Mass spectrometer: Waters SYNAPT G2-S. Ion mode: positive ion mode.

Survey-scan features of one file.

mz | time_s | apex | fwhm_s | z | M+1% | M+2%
115.710 | 770 | 8.7e2 | 12 | - | - | -
834.238 | 770 | 5.9e2 | 51 | - | - | -
115.315 | 770 | 4.9e2 | 12 | - | - | -
180.496 | 770 | 4.7e2 | 9 | - | - | -
115.877 | 771 | 5.8e2 | 16 | - | - | -
114.190 | 771 | 5.5e2 | 4 | - | - | -
182.566 | 771 | 5.4e2 | 10 | - | - | -
189.110 | 771 | 4.8e2 | 8 | - | - | -
115.724 | 772 | 1.1e3 | 13 | - | - | -
180.439 | 772 | 7.8e2 | 8 | - | - | -
113.991 | 772 | 7.6e2 | 17 | - | - | -
182.616 | 772 | 6.7e2 | 7 | - | - | -
180.530 | 772 | 6.2e2 | 7 | - | - | -
182.191 | 772 | 5.2e2 | 9 | - | - | -
120.667 | 772 | 5.0e2 | 9 | - | - | -
115.294 | 773 | 1.0e3 | 21 | - | - | -
114.125 | 773 | 7.5e2 | 15 | - | - | -
182.774 | 773 | 6.3e2 | 26 | - | - | -
182.688 | 773 | 5.5e2 | 11 | - | - | -
115.342 | 773 | 5.2e2 | 14 | - | - | -
114.066 | 774 | 9.6e2 | 34 | - | - | -
113.993 | 774 | 7.0e2 | 20 | - | - | -
268.300 | 774 | 6.0e2 | 10 | - | - | -
114.049 | 774 | 5.5e2 | 13 | - | - | -
182.693 | 776 | 1.1e3 | 16 | - | - | -
114.022 | 776 | 8.6e2 | 16 | - | - | -
115.267 | 776 | 7.1e2 | 15 | - | - | -
115.798 | 776 | 6.8e2 | 8 | - | - | -
182.910 | 776 | 5.8e2 | 9 | - | - | -
120.544 | 776 | 5.4e2 | 9 | - | - | -
115.335 | 776 | 5.4e2 | 8 | - | - | -
182.122 | 776 | 5.2e2 | 8 | - | - | -
182.867 | 776 | 4.9e2 | 23 | - | - | -
115.873 | 777 | 9.8e2 | 8 | - | - | -
182.719 | 777 | 8.4e2 | 9 | - | - | -
115.288 | 777 | 5.2e2 | 17 | - | - | -
182.858 | 777 | 5.1e2 | 12 | - | - | -
115.714 | 778 | 1.1e3 | 9 | - | - | -
114.094 | 778 | 7.4e2 | 7 | - | - | -
182.516 | 778 | 5.5e2 | 7 | - | - | -
115.939 | 779 | 7.3e2 | 13 | - | - | -
114.014 | 779 | 6.6e2 | 14 | - | - | -
115.385 | 779 | 6.3e2 | 11 | - | - | -
180.506 | 779 | 5.9e2 | 18 | - | - | -
182.572 | 779 | 5.5e2 | 21 | - | - | -
638.298 | 780 | 6.4e2 | 24 | - | - | -
180.390 | 780 | 6.2e2 | 9 | - | - | -
173.080 | 780 | 5.8e2 | 17 | - | - | -
115.611 | 780 | 5.0e2 | 12 | - | - | -
114.116 | 781 | 9.6e2 | 8 | - | - | -
115.766 | 781 | 7.6e2 | 9 | - | - | -
180.491 | 781 | 6.2e2 | 11 | - | - | -
182.309 | 781 | 4.8e2 | 13 | - | - | -
115.762 | 782 | 9.7e2 | 11 | - | - | -
115.704 | 782 | 7.8e2 | 15 | - | - | -
115.656 | 782 | 5.9e2 | 16 | - | - | -
115.310 | 782 | 5.6e2 | 11 | - | - | -
182.591 | 782 | 5.1e2 | 16 | - | - | -
115.776 | 783 | 8.9e2 | 8 | - | - | -
182.751 | 783 | 8.7e2 | 11 | - | - | -
115.844 | 783 | 6.7e2 | 19 | - | - | -
115.329 | 783 | 5.3e2 | 6 | - | - | -
299.150 | 783 | 5.1e2 | 12 | - | - | -
114.171 | 783 | 5.0e2 | 9 | - | - | -
115.632 | 783 | 5.0e2 | 11 | - | - | -
180.427 | 784 | 7.7e2 | 13 | - | - | -
115.646 | 784 | 6.0e2 | 25 | - | - | -
182.655 | 784 | 5.3e2 | 4 | - | - | -
182.788 | 784 | 4.9e2 | 13 | - | - | -
182.835 | 785 | 7.2e2 | 14 | - | - | -
180.472 | 785 | 7.2e2 | 10 | - | - | -
114.159 | 785 | 6.3e2 | 8 | - | - | -
115.347 | 785 | 5.8e2 | 14 | - | - | -
114.186 | 785 | 5.5e2 | 8 | - | - | -
182.746 | 786 | 8.3e2 | 8 | - | - | -
114.042 | 786 | 6.7e2 | 19 | - | - | -
115.859 | 786 | 6.4e2 | 19 | - | - | -
115.371 | 786 | 6.2e2 | 24 | - | - | -
114.189 | 786 | 5.9e2 | 8 | - | - | -
182.878 | 786 | 5.8e2 | 7 | - | - | -
115.607 | 786 | 5.2e2 | 19 | - | - | -
149.025 | 786 | 4.9e2 | 34 | - | - | -
114.049 | 787 | 8.8e2 | 7 | - | - | -
115.738 | 787 | 8.7e2 | 16 | - | - | -
115.625 | 787 | 7.6e2 | 13 | - | - | -
114.107 | 787 | 7.0e2 | 8 | - | - | -
115.955 | 787 | 7.0e2 | 7 | - | - | -
115.617 | 787 | 6.2e2 | 25 | - | - | -
114.112 | 787 | 6.1e2 | 15 | - | - | -
115.756 | 787 | 5.0e2 | 19 | - | - | -
182.737 | 788 | 6.2e2 | 13 | - | - | -
114.060 | 788 | 5.7e2 | 12 | - | - | -
180.533 | 788 | 4.8e2 | 19 | - | - | -
182.661 | 789 | 7.1e2 | 5 | - | - | -
115.840 | 789 | 5.6e2 | 15 | - | - | -
114.054 | 789 | 5.3e2 | 19 | - | - | -
182.709 | 789 | 4.9e2 | 7 | - | - | -
180.460 | 790 | 7.4e2 | 14 | - | - | -
115.816 | 790 | 6.7e2 | 14 | - | - | -
118.487 | 790 | 6.4e2 | 12 | - | - | -
182.609 | 792 | 6.1e2 | 17 | - | - | -
182.652 | 792 | 5.9e2 | 7 | - | - | -
180.439 | 792 | 5.7e2 | 11 | - | - | -
115.811 | 793 | 6.2e2 | 7 | - | - | -
114.035 | 793 | 5.8e2 | 6 | - | - | -
115.949 | 793 | 5.4e2 | 5 | - | - | -
115.233 | 793 | 5.0e2 | 11 | - | - | -
426.736 | 794 | 7.7e2 | 18 | - | - | -
182.796 | 794 | 6.0e2 | 13 | - | - | -
833.234 | 794 | 5.8e2 | 24 | - | - | -
115.762 | 794 | 5.7e2 | 6 | - | - | -
180.552 | 795 | 5.0e2 | 9 | - | - | -
114.083 | 796 | 9.2e2 | 14 | - | - | -
182.725 | 797 | 6.5e2 | 11 | - | - | -
182.776 | 797 | 4.9e2 | 18 | - | - | -
182.639 | 798 | 7.9e2 | 8 | - | - | -
115.670 | 798 | 5.3e2 | 8 | - | - | -
115.683 | 799 | 6.5e2 | 24 | - | - | -
115.867 | 799 | 6.2e2 | 7 | - | - | -
182.620 | 800 | 6.7e2 | 18 | - | - | -
182.556 | 800 | 6.4e2 | 6 | - | - | -
115.804 | 800 | 5.2e2 | 6 | - | - | -
115.690 | 801 | 7.4e2 | 6 | - | - | -
115.730 | 801 | 6.1e2 | 21 | - | - | -
180.502 | 801 | 5.6e2 | 10 | - | - | -
115.816 | 802 | 6.5e2 | 17 | - | - | -
182.688 | 802 | 6.1e2 | 8 | - | - | -
115.835 | 803 | 7.4e2 | 10 | - | - | -
180.384 | 803 | 7.1e2 | 7 | - | - | -
115.375 | 803 | 4.8e2 | 13 | - | - | -
114.100 | 803 | 4.8e2 | 10 | - | - | -
114.076 | 805 | 9.9e2 | 5 | - | - | -
182.810 | 805 | 6.8e2 | 7 | - | - | -
115.701 | 805 | 5.8e2 | 9 | - | - | -
180.479 | 805 | 4.8e2 | 17 | - | - | -
182.658 | 806 | 5.3e2 | 9 | - | - | -
180.359 | 806 | 4.8e2 | 12 | - | - | -
114.048 | 806 | 4.8e2 | 8 | - | - | -
182.770 | 808 | 6.9e2 | 6 | - | - | -
115.851 | 808 | 6.7e2 | 9 | - | - | -
117.102 | 808 | 5.8e2 | 50 | - | - | -
120.618 | 808 | 5.8e2 | 6 | - | - | -
115.862 | 808 | 5.1e2 | 14 | - | - | -
182.677 | 809 | 6.0e2 | 12 | - | - | -
114.140 | 809 | 5.6e2 | 7 | - | - | -
115.366 | 809 | 5.2e2 | 14 | - | - | -
115.275 | 809 | 4.9e2 | 15 | - | - | -
115.758 | 810 | 5.9e2 | 8 | - | - | -
114.062 | 810 | 5.4e2 | 7 | - | - | -
114.123 | 810 | 5.3e2 | 14 | - | - | -
115.343 | 810 | 5.1e2 | 19 | - | - | -
114.068 | 811 | 4.9e2 | 12 | - | - | -
182.651 | 812 | 6.4e2 | 15 | - | - | -
115.889 | 812 | 5.1e2 | 10 | - | - | -
115.665 | 813 | 1.0e3 | 5 | - | - | -
115.707 | 813 | 6.3e2 | 9 | - | - | -
115.746 | 815 | 7.7e2 | 11 | - | - | -
182.758 | 815 | 6.0e2 | 10 | - | - | -
761.213 | 815 | 5.4e2 | 19 | - | - | -
810.374 | 817 | 7.8e2 | 16 | - | - | -
115.811 | 818 | 6.7e2 | 9 | - | - | -
385.146 | 819 | 1.0e3 | 34 | - | - | -
573.192 | 819 | 6.6e2 | 36 | - | - | -
115.322 | 819 | 5.6e2 | 10 | - | - | -
115.702 | 820 | 6.7e2 | 7 | - | - | -
189.179 | 822 | 7.1e2 | 45 | - | - | -
557.220 | 822 | 6.4e2 | 32 | - | - | -
115.759 | 822 | 5.5e2 | 9 | - | - | -
315.083 | 823 | 1.7e3 | 44 | - | - | -
487.156 | 823 | 8.2e2 | 36 | - | - | -
299.149 | 825 | 1.0e3 | 18 | - | - | -
283.128 | 826 | 6.1e2 | 17 | - | - | -
471.181 | 827 | 6.7e2 | 39 | - | - | -
124.024 | 827 | 6.5e2 | 13 | - | - | -
136.062 | 829 | 1.2e3 | 29 | - | - | -
100.075 | 830 | 1.7e3 | 53 | - | - | -
126.055 | 830 | 7.9e2 | 33 | - | - | -
254.102 | 834 | 7.4e2 | 30 | - | - | -
212.237 | 835 | 5.3e2 | 23 | - | - | -
837.228 | 839 | 1.0e3 | 9 | - | - | -
156.065 | 840 | 4.8e2 | 19 | - | - | -
422.470 | 850 | 5.7e2 | 5 | - | - | -
342.017 | 851 | 4.8e2 | 36 | - | - | -
516.539 | 853 | 7.6e2 | 24 | - | - | -
503.105 | 853 | 5.9e2 | 21 | - | - | -
326.965 | 854 | 7.2e2 | 35 | - | - | -
762.215 | 858 | 1.3e3 | 37 | - | - | -
542.564 | 858 | 6.0e2 | 17 | - | - | -
281.050 | 860 | 1.8e3 | 50 | - | - | -
283.046 | 860 | 5.0e2 | 11 | - | - | -
341.017 | 861 | 1.3e3 | 52 | - | - | -
429.087 | 861 | 7.7e2 | 15 | - | - | -
808.736 | 861 | 6.4e2 | 18 | - | - | -
357.066 | 861 | 5.3e2 | 25 | - | - | -
266.998 | 863 | 6.1e2 | 18 | - | - | -
207.032 | 864 | 6.0e2 | 42 | - | - | -
570.595 | 865 | 1.5e3 | 29 | 1 | 52 | 11
415.035 | 865 | 1.2e3 | 35 | - | - | -
282.051 | 865 | 6.2e2 | 21 | - | - | -
820.735 | 865 | 5.1e2 | 18 | - | - | -
355.069 | 866 | 1.9e3 | 82 | - | - | -
794.722 | 866 | 6.4e2 | 21 | - | - | -
768.707 | 866 | 4.9e2 | 12 | - | - | -
796.734 | 867 | 8.4e2 | 15 | - | - | -
823.755 | 867 | 6.7e2 | 9 | - | - | -
810.754 | 867 | 5.9e2 | 21 | 1 | 40 | -
848.770 | 868 | 7.0e2 | 9 | - | - | -
782.718 | 869 | 5.2e2 | 18 | 1 | 50 | -
522.596 | 870 | 1.3e3 | 33 | 1 | 44 | -
848.761 | 870 | 7.0e2 | 5 | - | - | -
268.978 | 870 | 5.0e2 | 30 | - | - | -
665.578 | 873 | 6.9e2 | 9 | - | - | -
810.746 | 873 | 6.0e2 | 15 | - | - | -
834.750 | 873 | 5.3e2 | 17 | 1 | 66 | 76
822.750 | 874 | 9.1e2 | 13 | - | - | -
824.767 | 874 | 7.9e2 | 26 | - | - | -
416.035 | 874 | 6.3e2 | 47 | - | - | -
797.739 | 874 | 5.4e2 | 18 | 1 | 41 | -
538.167 | 876 | 5.1e2 | 14 | - | - | -
614.176 | 877 | 5.2e2 | 21 | 1 | 28 | -
401.215 | 880 | 5.9e2 | 16 | - | - | -
552.634 | 883 | 1.1e3 | 24 | - | - | -
780.154 | 883 | 5.4e2 | 13 | 1 | 61 | -
388.394 | 885 | 8.2e2 | 9 | - | - | -
779.146 | 885 | 5.3e2 | 34 | - | - | -
665.582 | 887 | 6.6e2 | 31 | - | - | -
269.302 | 891 | 4.9e2 | 33 | - | - | -
689.196 | 894 | 4.9e2 | 36 | - | - | -
763.216 | 903 | 6.6e2 | 46 | - | - | -
194.154 | 905 | 4.8e2 | 20 | - | - | -
689.198 | 907 | 5.3e2 | 14 | - | - | -
836.237 | 909 | 1.4e3 | 53 | - | - | -
781.147 | 909 | 6.4e2 | 4 | - | - | -
356.074 | 910 | 5.1e2 | 3 | - | - | -
326.967 | 913 | 5.5e2 | 16 | - | - | -
763.222 | 916 | 6.0e2 | 16 | - | - | -
614.180 | 925 | 7.2e2 | 31 | - | - | -
423.198 | 925 | 7.1e2 | 44 | - | - | -
763.217 | 926 | 6.8e2 | 13 | - | - | -
836.245 | 927 | 9.2e2 | 7 | - | - | -
460.477 | 928 | 5.0e2 | 31 | - | - | -
503.109 | 931 | 5.4e2 | 13 | - | - | -
688.206 | 932 | 7.9e2 | 10 | - | - | -
530.528 | 934 | 5.0e2 | 21 | - | - | -
779.156 | 941 | 7.2e2 | 8 | - | - | -
763.218 | 945 | 6.5e2 | 15 | - | - | -
706.139 | 945 | 5.7e2 | 6 | - | - | -
402.410 | 948 | 5.5e2 | 35 | - | - | -
688.198 | 953 | 1.6e3 | 38 | - | - | -
124.086 | 953 | 6.0e2 | 24 | - | - | -
503.108 | 953 | 5.7e2 | 9 | - | - | -
305.303 | 957 | 2.4e3 | 248 | - | - | -
762.218 | 957 | 1.5e3 | 171 | - | - | -
837.232 | 958 | 5.3e2 | 12 | - | - | -
356.070 | 966 | 8.2e2 | 30 | - | - | -
460.477 | 966 | 5.5e2 | 60 | - | - | -
171.149 | 967 | 9.5e2 | 87 | - | - | -
335.341 | 967 | 4.8e2 | 8 | - | - | -
570.599 | 968 | 5.3e2 | 16 | - | - | -
707.136 | 969 | 6.8e2 | 13 | - | - | -
801.243 | 977 | 6.7e2 | 5 | - | - | -
194.154 | 978 | 7.5e2 | 20 | - | - | -
837.238 | 979 | 5.3e2 | 15 | - | - | -
763.216 | 982 | 7.7e2 | 33 | - | - | -
528.513 | 982 | 6.4e2 | 16 | - | - | -
689.197 | 982 | 6.3e2 | 15 | - | - | -
836.249 | 982 | 5.0e2 | 9 | - | - | -
614.179 | 983 | 7.9e2 | 14 | 1 | 45 | -
782.149 | 984 | 5.9e2 | 10 | - | - | -
402.408 | 986 | 5.5e2 | 25 | - | - | -
762.228 | 987 | 8.3e2 | 10 | - | - | -
326.965 | 987 | 4.9e2 | 26 | - | - | -
182.190 | 989 | 6.2e2 | 61 | - | - | -
688.185 | 989 | 5.9e2 | 9 | - | - | -
707.129 | 991 | 1.1e3 | 36 | - | - | -
212.237 | 991 | 5.6e2 | 22 | - | - | -
538.163 | 992 | 1.1e3 | 119 | - | - | -
169.134 | 992 | 7.8e2 | 97 | - | - | -
124.087 | 993 | 6.9e2 | 119 | - | - | -
429.088 | 994 | 7.1e2 | 52 | 1 | 41 | -
632.112 | 994 | 5.3e2 | 10 | - | - | -
688.199 | 995 | 1.6e3 | 33 | - | - | -
782.148 | 996 | 6.4e2 | 24 | - | - | -
763.225 | 997 | 5.2e2 | 6 | - | - | -
522.598 | 1000 | 4.9e2 | 6 | - | - | -
836.236 | 1004 | 1.3e3 | 45 | - | - | -
194.154 | 1004 | 5.6e2 | 69 | - | - | -
181.170 | 1006 | 5.4e2 | 34 | - | - | -
209.154 | 1006 | 4.8e2 | 54 | - | - | -
688.206 | 1009 | 7.2e2 | 5 | - | - | -
230.248 | 1013 | 9.4e2 | 89 | - | - | -
633.115 | 1015 | 6.5e2 | 16 | - | - | -
133.063 | 1016 | 4.8e2 | 24 | - | - | -
614.179 | 1018 | 8.0e2 | 46 | - | - | -
182.190 | 1018 | 6.6e2 | 100 | - | - | -
402.409 | 1018 | 6.3e2 | 72 | 1 | 35 | -
781.148 | 1020 | 1.8e3 | 27 | 1 | 45 | 26
460.478 | 1021 | 6.1e2 | 27 | - | - | -
836.244 | 1022 | 9.3e2 | 9 | 1 | 41 | -
389.397 | 1022 | 6.2e2 | 50 | - | - | -
632.116 | 1022 | 6.0e2 | 11 | - | - | -
782.156 | 1023 | 6.0e2 | 10 | - | - | -
258.279 | 1024 | 5.8e2 | 24 | - | - | -
366.409 | 1024 | 5.7e2 | 22 | - | - | -
516.540 | 1025 | 6.8e2 | 31 | - | - | -
503.108 | 1025 | 6.6e2 | 33 | - | - | -
209.154 | 1027 | 5.4e2 | 19 | - | - | -
689.202 | 1027 | 5.0e2 | 5 | - | - | -
326.378 | 1028 | 9.4e2 | 95 | - | - | -
281.090 | 1028 | 7.0e2 | 37 | - | - | -
631.112 | 1029 | 1.5e3 | 104 | - | - | -
269.303 | 1029 | 8.3e2 | 59 | - | - | -
130.159 | 1030 | 1.2e3 | 35 | - | - | -
688.191 | 1030 | 1.0e3 | 13 | - | - | -
538.160 | 1030 | 8.2e2 | 16 | - | - | -
226.180 | 1032 | 8.3e2 | 36 | - | - | -
139.915 | 1032 | 5.6e2 | 49 | - | - | -
783.150 | 1032 | 5.3e2 | 9 | - | - | -
530.527 | 1035 | 5.3e2 | 99 | - | - | -
416.035 | 1036 | 5.5e2 | 6 | - | - | -
401.216 | 1036 | 4.9e2 | 12 | - | - | -
708.137 | 1044 | 6.3e2 | 9 | - | - | -
111.091 | 1044 | 5.3e2 | 31 | - | - | -
836.225 | 1045 | 4.8e2 | 8 | - | - | -
160.901 | 1050 | 9.7e2 | 59 | - | - | -
632.113 | 1050 | 8.0e2 | 74 | - | - | -
688.192 | 1052 | 6.9e2 | 12 | - | - | -
800.247 | 1057 | 1.7e3 | 86 | - | - | -
178.873 | 1057 | 5.8e2 | 33 | - | - | -
176.875 | 1058 | 2.4e3 | 97 | - | - | -
799.246 | 1060 | 2.1e3 | 80 | - | - | -
124.087 | 1064 | 5.1e2 | 38 | - | - | -
801.246 | 1068 | 1.5e3 | 37 | - | - | -
537.157 | 1069 | 4.9e2 | 11 | - | - | -
802.241 | 1071 | 6.2e2 | 14 | - | - | -
188.176 | 1072 | 5.6e2 | 6 | - | - | -
835.228 | 1073 | 7.3e2 | 4 | 1 | 37 | -
613.181 | 1074 | 1.3e3 | 50 | - | - | -
388.393 | 1075 | 1.5e3 | 102 | - | - | -
761.226 | 1079 | 1.2e3 | 7 | - | - | -
802.246 | 1082 | 7.3e2 | 32 | - | - | -
708.129 | 1088 | 8.5e2 | 21 | - | - | -
782.148 | 1090 | 8.9e2 | 24 | - | - | -
460.476 | 1097 | 4.7e2 | 18 | - | - | -
688.204 | 1098 | 6.3e2 | 10 | 1 | 52 | -
139.915 | 1099 | 5.7e2 | 23 | - | - | -
782.148 | 1100 | 9.0e2 | 51 | 1 | 57 | 34
801.236 | 1101 | 7.8e2 | 12 | - | - | -
188.175 | 1101 | 6.3e2 | 48 | - | - | -
125.026 | 1102 | 1.5e3 | 104 | - | - | -
801.257 | 1102 | 5.2e2 | 7 | - | - | -
439.172 | 1103 | 1.0e3 | 30 | - | - | -
143.038 | 1103 | 9.3e2 | 24 | - | - | -
538.162 | 1103 | 8.8e2 | 83 | - | - | -
171.098 | 1104 | 5.6e2 | 67 | - | - | -
707.129 | 1105 | 1.8e3 | 44 | - | - | -
530.528 | 1105 | 5.6e2 | 16 | - | - | -
285.041 | 1105 | 5.3e2 | 14 | - | - | -
633.109 | 1106 | 7.5e2 | 40 | - | - | -
706.131 | 1108 | 2.4e3 | 68 | - | - | -
144.032 | 1108 | 1.3e3 | 69 | - | - | -
126.022 | 1108 | 1.3e3 | 87 | - | - | -
632.112 | 1108 | 8.2e2 | 16 | - | - | -
269.303 | 1108 | 7.9e2 | 18 | - | - | -
114.893 | 1108 | 6.2e2 | 21 | - | - | -
781.148 | 1109 | 2.1e3 | 45 | - | - | -
101.008 | 1109 | 8.4e2 | 79 | - | - | -
780.150 | 1110 | 2.3e3 | 52 | - | - | -
171.149 | 1110 | 6.9e2 | 41 | - | - | -
708.129 | 1111 | 1.1e3 | 28 | 1 | 47 | -
226.011 | 1111 | 9.4e2 | 22 | - | - | -
284.046 | 1111 | 7.1e2 | 14 | - | - | -
266.036 | 1111 | 5.3e2 | 20 | - | - | -
241.988 | 1112 | 1.8e3 | 17 | - | - | -
242.985 | 1112 | 1.2e3 | 21 | - | - | -
112.896 | 1112 | 1.2e3 | 75 | - | - | -
227.007 | 1112 | 9.8e2 | 20 | - | - | -
280.949 | 1112 | 5.3e2 | 14 | - | - | -
136.940 | 1112 | 4.9e2 | 34 | - | - | -
278.952 | 1113 | 1.1e3 | 46 | - | - | -
516.540 | 1113 | 6.3e2 | 18 | - | - | -
783.154 | 1113 | 5.3e2 | 21 | - | - | -
460.479 | 1115 | 5.4e2 | 35 | - | - | -
294.929 | 1118 | 5.3e2 | 36 | - | - | -
688.189 | 1124 | 6.1e2 | 4 | - | - | -
801.235 | 1125 | 5.1e2 | 12 | - | - | -
230.250 | 1126 | 5.4e2 | 9 | - | - | -
176.875 | 1129 | 5.6e2 | 25 | - | - | -
285.043 | 1132 | 7.8e2 | 63 | - | - | -
145.028 | 1133 | 5.7e2 | 30 | - | - | -
257.968 | 1135 | 4.8e2 | 28 | - | - | -
613.174 | 1136 | 4.9e2 | 25 | - | - | -
143.039 | 1137 | 5.1e2 | 10 | - | - | -
341.017 | 1143 | 5.6e2 | 34 | - | - | -
785.230 | 1150 | 4.8e2 | 25 | - | - | -
102.969 | 1153 | 5.7e2 | 5 | - | - | -
198.976 | 1156 | 4.8e2 | 22 | - | - | -
269.304 | 1159 | 6.1e2 | 13 | - | - | -
836.230 | 1161 | 5.6e2 | 17 | - | - | -
436.942 | 1163 | 6.1e2 | 28 | - | - | -
